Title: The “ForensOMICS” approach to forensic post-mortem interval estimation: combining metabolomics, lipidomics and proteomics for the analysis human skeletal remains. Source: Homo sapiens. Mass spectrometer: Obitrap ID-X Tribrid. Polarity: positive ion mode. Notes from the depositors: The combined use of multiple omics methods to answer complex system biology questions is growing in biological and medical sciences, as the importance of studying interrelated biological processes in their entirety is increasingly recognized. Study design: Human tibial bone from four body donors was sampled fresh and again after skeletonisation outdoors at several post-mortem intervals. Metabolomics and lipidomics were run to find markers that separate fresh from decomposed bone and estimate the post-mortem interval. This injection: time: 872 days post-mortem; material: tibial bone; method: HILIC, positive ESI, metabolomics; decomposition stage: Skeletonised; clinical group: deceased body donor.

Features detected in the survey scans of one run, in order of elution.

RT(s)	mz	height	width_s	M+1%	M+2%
407	179.063	4.1e4	25	-	-
407	333.299	4.0e4	16	-	-
407	228.232	4.0e4	12	-	-
407	186.956	3.9e4	26	-	-
407	428.214	3.6e4	8	-	-
407	612.759	3.5e4	7	-	-
407	521.772	2.9e5	14	-	-
407	173.459	1.8e5	2	-	-
407	114.066	1.1e5	6	-	-
407	143.959	8.3e4	5	-	-
407	638.699	6.3e4	5	-	-
407	217.106	5.2e4	3	-	-
407	430.794	5.2e4	5	-	-
407	822.572	4.6e4	7	-	-
407	179.117	4.6e4	7	-	-
408	549.266	3.8e5	5	28	-
408	137.071	3.4e5	6	9	-
408	211.082	7.0e4	5	-	-
408	160.133	5.0e4	9	-	-
408	572.933	3.9e4	18	-	-
408	144.102	3.6e4	5	-	-
408	712.329	1.8e5	4	41	-
409	512.821	4.7e5	2	-	-
409	145.097	3.7e5	68	-	-
409	469.799	2.9e5	4	-	-
409	470.811	2.7e5	4	-	-
409	173.461	2.3e5	3	-	-
409	160.108	1.4e5	5	-	-
409	451.789	1.0e5	3	-	-
409	510.826	8.8e4	4	-	-
409	468.815	6.7e4	10	-	-
409	488.822	6.3e4	5	-	-
409	495.794	5.8e4	6	-	-
409	637.114	4.6e4	9	-	-
409	587.738	4.2e4	5	-	-
409	151.086	3.7e4	4	-	-
410	475.218	4.4e4	6	-	-
410	685.564	3.8e4	6	-	-
410	474.290	3.8e4	28	-	-
410	518.316	3.4e4	14	-	-
410	515.210	4.2e5	5	21	-
410	537.192	7.9e4	6	29	-
410	269.113	6.9e4	4	-	-
410	546.140	5.9e4	5	-	-
410	611.721	4.4e4	7	-	-
410	695.509	3.9e4	5	-	-
410	583.409	3.7e4	8	-	-
411	592.145	3.6e4	5	-	-
411	538.286	1.7e5	5	25	-
411	305.156	5.4e4	3	-	-
411	866.096	4.9e4	7	-	-
411	921.690	4.2e4	8	-	-
411	682.365	4.1e4	3	-	-
411	655.748	4.0e4	4	-	-
411	804.490	3.8e4	5	-	-
411	735.022	3.6e4	11	-	-
411	298.185	3.4e4	27	-	-
411	887.607	3.3e4	6	-	-
412	172.133	1.2e5	6	-	-
412	214.155	3.9e4	3	-	-
415	132.102	9.4e4	6	-	-
415	173.462	6.8e4	6	-	-
415	180.102	4.0e4	7	-	-
415	718.023	3.9e4	5	-	-
415	668.983	3.5e4	7	-	-
417	489.806	4.5e5	5	-	-
417	492.816	4.1e5	5	-	-
417	469.800	2.2e5	5	-	-
417	570.712	2.2e5	5	-	-
417	428.798	1.2e5	5	-	-
417	488.822	8.6e4	6	-	-
417	161.969	6.4e4	6	-	-
417	306.891	6.2e4	7	-	-
417	141.983	5.5e4	5	-	-
417	687.639	4.9e4	6	-	-
417	430.794	4.3e4	5	-	-
417	512.821	4.4e5	4	-	-
417	521.772	2.8e5	5	13	-
417	470.811	2.6e5	5	-	-
417	184.985	2.5e5	5	-	-
417	410.788	1.7e5	4	-	-
417	427.814	1.6e5	4	-	-
417	173.459	1.5e5	3	-	-
417	451.789	8.9e4	6	-	-
417	510.826	7.2e4	5	-	-
417	587.738	7.1e4	5	-	-
417	519.776	5.8e4	7	-	-
417	412.783	5.0e4	5	-	-
417	535.837	3.9e4	5	-	-
417	142.991	3.8e4	6	-	-
417	589.759	3.4e4	6	-	-
418	112.050	2.2e5	2	-	-
418	188.128	1.2e5	9	-	-
419	143.959	1.0e5	5	-	-
419	140.995	9.6e4	5	-	-
419	186.981	9.1e4	5	-	-
419	487.810	9.0e4	5	-	-
419	496.814	8.2e4	5	-	-
419	493.818	8.1e4	4	-	-
419	513.822	7.5e4	5	-	-
419	468.816	5.8e4	4	-	-
419	203.102	5.4e4	4	-	-
419	611.721	4.2e4	5	-	-
419	145.954	3.3e4	5	-	-
419	288.166	4.6e4	5	-	-
420	506.392	4.2e4	31	-	-
420	594.946	4.2e4	5	-	-
420	598.085	4.2e4	6	-	-
420	583.409	3.7e4	7	-	-
420	140.959	3.7e4	6	-	-
420	886.050	3.4e4	10	-	-
420	548.364	3.3e4	18	-	-
421	190.143	3.9e5	5	-	-
421	124.087	1.0e5	6	-	-
422	172.133	8.4e4	4	-	-
422	132.113	5.4e4	5	-	-
422	155.081	4.1e4	7	-	-
422	783.561	3.8e4	7	-	-
422	227.127	3.5e4	26	-	-
422	172.152	3.4e4	58	-	-
422	761.548	3.3e4	7	-	-
423	297.217	6.2e4	3	-	-
423	197.139	6.1e4	6	-	-
423	299.889	3.7e4	5	-	-
424	330.165	3.5e5	6	-	-
424	312.155	6.9e4	5	-	-
424	352.148	5.4e4	6	-	-
424	144.076	5.3e4	5	-	-
426	331.169	4.6e4	6	-	-
429	190.049	3.9e5	5	12	-
429	134.117	5.0e4	6	-	-
429	217.154	3.4e4	5	-	-
430	126.055	3.9e5	19	-	-
431	524.707	5.8e4	4	-	-
431	269.211	4.0e4	51	-	-
433	245.185	4.5e4	4	-	-
433	467.802	3.7e4	4	-	-
434	113.071	5.3e4	5	-	-
434	182.985	1.3e5	4	-	-
434	159.969	7.0e4	6	-	-
434	196.144	4.4e4	6	-	-
434	708.441	3.9e4	3	-	-
435	141.958	2.4e5	6	-	-
435	223.988	5.0e4	11	-	-
436	145.133	4.9e4	5	-	-
436	363.300	4.1e4	3	-	-
436	735.295	4.2e4	4	-	-
437	713.313	3.9e5	4	37	10
438	160.133	4.0e4	5	-	-
438	181.025	3.9e4	3	-	-
438	641.404	3.9e4	7	-	-
438	186.956	3.5e4	18	-	-
438	142.991	3.4e4	18	-	-
438	303.883	4.3e5	22	-	-
438	570.712	1.8e5	9	15	-
438	306.891	1.2e5	12	-	-
438	427.814	1.0e5	3	-	-
438	410.788	1.0e5	4	-	-
438	173.139	8.2e4	4	-	-
438	428.798	7.9e4	3	-	-
438	587.738	7.9e4	3	-	-
438	687.639	6.0e4	3	-	-
438	308.887	5.4e4	9	-	-
438	488.822	4.8e4	5	-	-
438	301.888	4.6e4	10	-	-
438	429.810	3.7e4	10	-	-
438	568.716	3.5e4	4	-	-
438	412.783	3.4e4	8	-	-
439	118.097	4.4e5	4	6	-
439	330.165	8.2e4	6	-	-
439	312.155	3.9e4	6	-	-
441	116.082	4.1e5	5	5	-
442	572.232	1.5e5	5	30	-
442	594.214	4.8e4	3	-	-
442	141.983	4.6e4	21	-	-
442	665.975	4.5e4	6	-	-
442	408.788	4.3e4	7	-	-
442	141.077	9.3e4	5	-	-
442	595.308	5.1e4	6	-	-
443	126.055	3.9e5	9	-	-
443	173.459	1.4e5	6	-	-
443	603.161	5.2e4	5	-	-
443	885.448	4.8e4	3	-	-
443	468.815	4.2e4	19	-	-
443	173.103	4.2e4	5	-	-
444	329.149	2.2e5	5	26	-
446	680.873	3.6e4	2	-	-
446	123.055	1.9e5	2	-	-
447	146.117	7.0e4	8	-	-
447	129.102	7.0e4	5	-	-
447	280.867	5.8e4	8	-	-
447	539.383	3.4e4	7	-	-
447	554.058	6.1e4	7	-	-
447	158.117	4.6e4	6	-	-
447	594.946	3.8e4	2	-	-
447	607.456	3.5e4	11	-	-
447	519.776	3.4e4	25	-	-
447	588.722	3.4e4	11	-	-
447	379.249	3.3e4	6	-	-
448	280.096	7.0e4	3	-	-
448	284.206	7.0e4	9	-	-
448	690.432	4.6e4	3	-	-
448	281.904	3.6e4	2	-	-
448	651.483	3.4e4	18	-	-
448	387.260	3.4e4	3	-	-
449	199.107	2.8e5	5	-	-
449	159.123	1.4e5	3	-	-
449	328.232	8.8e4	18	-	-
449	416.285	7.1e4	20	-	-
449	797.998	6.0e4	10	-	-
449	682.998	5.6e4	7	-	-
449	629.469	4.9e4	3	-	-
449	721.506	4.7e4	35	-	-
449	371.327	4.0e4	3	-	-
449	393.210	3.9e4	5	-	-
449	508.994	3.7e4	3	-	-
449	880.613	3.6e4	6	-	-
449	180.101	3.5e4	6	-	-
450	118.086	2.4e5	20	-	-
450	145.133	1.2e5	4	-	-
450	552.685	9.9e4	6	-	-
450	582.291	8.2e4	3	51	-
450	372.259	8.1e4	7	-	-
450	568.399	6.5e4	3	-	-
450	592.753	6.3e4	5	-	-
450	307.969	6.2e4	5	-	-
450	240.180	5.5e4	14	-	-
450	176.128	5.5e4	4	-	-
450	844.083	5.2e4	5	-	-
450	761.548	3.9e4	8	-	-
450	616.959	3.7e4	5	-	-
450	506.392	3.5e4	2	-	-
450	130.162	3.4e4	10	-	-
450	142.062	8.9e4	5	-	-
450	124.052	4.5e4	6	-	-
451	200.139	3.7e4	3	-	-
451	739.535	3.3e4	9	-	-
453	215.138	2.2e5	6	14	-
453	173.459	1.0e5	3	-	-
453	274.150	3.9e4	5	-	-
454	458.228	3.7e4	6	-	-
454	638.699	5.7e4	31	-	-
454	800.559	4.8e4	10	-	-
454	132.102	4.0e4	9	-	-
454	568.716	3.9e4	8	-	-
454	494.318	3.5e4	8	-	-
455	766.225	4.2e4	4	-	-
456	735.294	1.1e5	5	36	-
456	758.370	6.5e4	4	43	-
456	666.421	3.5e4	5	-	-
457	509.334	6.8e4	4	40	-
457	695.508	4.8e4	4	-	-
457	644.408	3.5e4	9	-	-
459	152.056	7.2e4	6	-	-
459	128.107	3.6e4	5	-	-
459	145.133	4.2e5	5	8	-
460	115.086	6.8e4	5	-	-
460	281.904	4.4e4	9	-	-
461	460.311	6.7e4	9	-	-
461	504.337	4.9e4	36	-	-
462	313.150	2.5e5	4	13	-
462	185.128	6.4e4	4	-	-
462	367.161	4.5e4	6	-	-
462	384.188	2.7e5	4	18	-
462	406.169	9.8e4	5	-	-
462	335.132	8.1e4	4	-	-
462	358.208	7.7e4	6	-	-
462	429.245	6.4e4	5	-	-
462	371.204	5.9e4	4	-	-
463	173.459	8.0e4	8	-	-
463	160.133	3.1e5	4	9	-
463	166.086	6.4e4	7	-	-
463	475.218	3.4e4	4	-	-
464	118.086	2.9e5	11	-	-
465	603.161	1.1e5	4	26	-
465	594.213	9.2e4	5	-	-
465	572.231	3.3e5	5	28	-
465	595.307	2.0e5	5	29	-
465	622.103	3.5e4	9	-	-
466	130.159	4.1e5	3	-	-
466	667.328	4.4e4	4	-	-
466	771.050	3.3e4	35	-	-
467	284.990	6.5e4	5	-	-
467	297.191	4.7e4	4	-	-
467	646.468	4.0e4	12	-	-
467	235.013	3.5e4	4	-	-
467	101.059	2.6e5	5	10	-
467	217.003	8.2e4	5	-	-
467	288.076	3.4e4	3	-	-
468	100.075	8.2e4	5	-	-
468	141.958	7.7e4	5	-	-
468	622.395	3.8e4	5	-	-
468	577.867	3.7e4	9	-	-
469	131.118	1.4e5	6	-	-
470	173.460	7.0e4	5	-	-
470	158.117	3.6e4	6	-	-
471	130.159	4.5e5	7	-	-
471	288.191	4.8e4	5	-	-
471	697.439	4.6e4	3	-	-
471	539.049	4.0e4	8	-	-
471	651.985	3.8e4	3	-	-
472	607.457	3.4e4	5	-	-
473	313.150	6.3e4	4	-	-
473	240.134	4.3e4	4	-	-
473	942.471	4.3e4	4	57	-
473	708.510	4.2e4	33	49	-
474	216.159	1.3e5	4	12	-
475	230.186	1.0e5	4	-	-
475	212.139	1.8e5	4	12	-
475	400.187	4.5e4	4	-	-
476	130.159	3.6e5	4	-	-
476	340.047	1.3e5	4	-	-
476	709.072	5.6e4	4	-	-
476	554.057	4.0e4	5	-	-
476	288.005	3.3e4	5	-	-
477	338.050	1.7e5	4	-	-
477	713.066	1.4e5	4	-	-
477	285.046	1.3e5	4	-	-
477	711.069	1.2e5	4	-	-
477	715.063	9.8e4	4	-	-
477	283.049	8.3e4	4	-	-
477	336.053	8.1e4	4	-	-
477	287.043	8.1e4	4	-	-
477	717.060	6.3e4	4	-	-
477	444.056	5.4e4	4	-	-
477	391.053	5.0e4	4	-	-
477	342.044	4.9e4	5	-	-
477	446.053	4.5e4	4	-	-
477	393.051	4.4e4	4	-	-
477	499.056	3.7e4	4	-	-
477	552.059	3.5e4	3	-	-
477	448.051	3.5e4	4	-	-
477	177.043	4.9e4	4	-	-
478	290.002	5.1e4	5	-	-
478	179.040	4.6e4	4	-	-
478	345.002	4.0e4	5	-	-
478	150.112	4.0e5	5	7	-
478	159.124	3.8e5	4	7	-
478	343.005	5.5e4	5	-	-
478	173.461	5.1e4	7	-	-
478	718.022	4.3e4	7	-	-
478	291.999	4.0e4	5	-	-
479	189.087	4.7e4	5	-	-
479	130.050	3.5e4	5	-	-
479	211.069	3.7e4	4	-	-
480	141.958	1.2e5	2	-	-
481	229.154	8.5e4	6	-	-
481	263.139	5.2e4	4	-	-
481	237.028	4.7e4	5	-	-
481	175.057	4.6e4	4	-	-
481	244.972	4.0e4	5	-	-
481	241.963	5.7e4	4	-	-
482	437.235	3.4e4	4	-	-
482	118.086	3.6e5	7	-	-
482	358.056	1.8e5	3	14	-
482	251.992	8.7e4	5	-	-
482	240.180	4.1e4	7	-	-
482	468.926	3.9e4	2	-	-
482	349.183	3.7e4	3	-	-
483	295.956	8.8e4	3	-	-
483	380.038	8.2e4	3	-	-
483	255.000	5.4e4	5	-	-
483	247.013	3.3e4	5	-	-
484	130.159	3.5e5	5	-	-
484	311.930	5.9e4	2	-	-
484	303.883	3.7e4	6	-	-
485	226.024	6.6e4	4	-	-
485	258.899	4.8e4	2	-	-
485	327.904	3.8e4	2	-	-
486	112.895	6.1e4	11	-	-
486	757.997	4.1e4	11	-	-
486	673.339	4.1e4	11	-	-
486	666.393	3.9e4	9	-	-
486	497.235	1.1e5	12	-	-
486	541.261	9.4e4	11	-	-
486	585.287	7.6e4	11	30	-
486	680.409	6.0e4	9	71	-
486	724.436	5.9e4	10	82	-
486	713.971	5.5e4	11	-	-
486	629.313	5.4e4	11	-	-
486	768.462	5.3e4	9	82	-
486	746.449	4.9e4	10	116	-
486	393.947	4.1e4	4	-	-
486	514.740	4.1e4	3	-	-
486	658.898	4.0e4	10	59	-
486	270.855	3.9e4	10	-	-
486	644.381	3.8e4	8	-	-
486	692.460	3.5e4	12	-	-
487	241.997	4.0e5	5	10	14
487	313.852	1.4e5	9	-	-
487	254.161	6.7e4	5	-	-
487	280.818	5.6e4	8	-	-
488	128.082	3.2e5	4	6	-
488	131.118	2.4e5	3	8	-
488	409.921	9.2e4	5	-	-
488	636.383	5.9e4	8	-	-
488	669.945	5.5e4	12	-	-
488	481.775	5.3e4	6	-	-
488	702.924	5.0e4	9	57	-
488	614.370	4.8e4	9	62	-
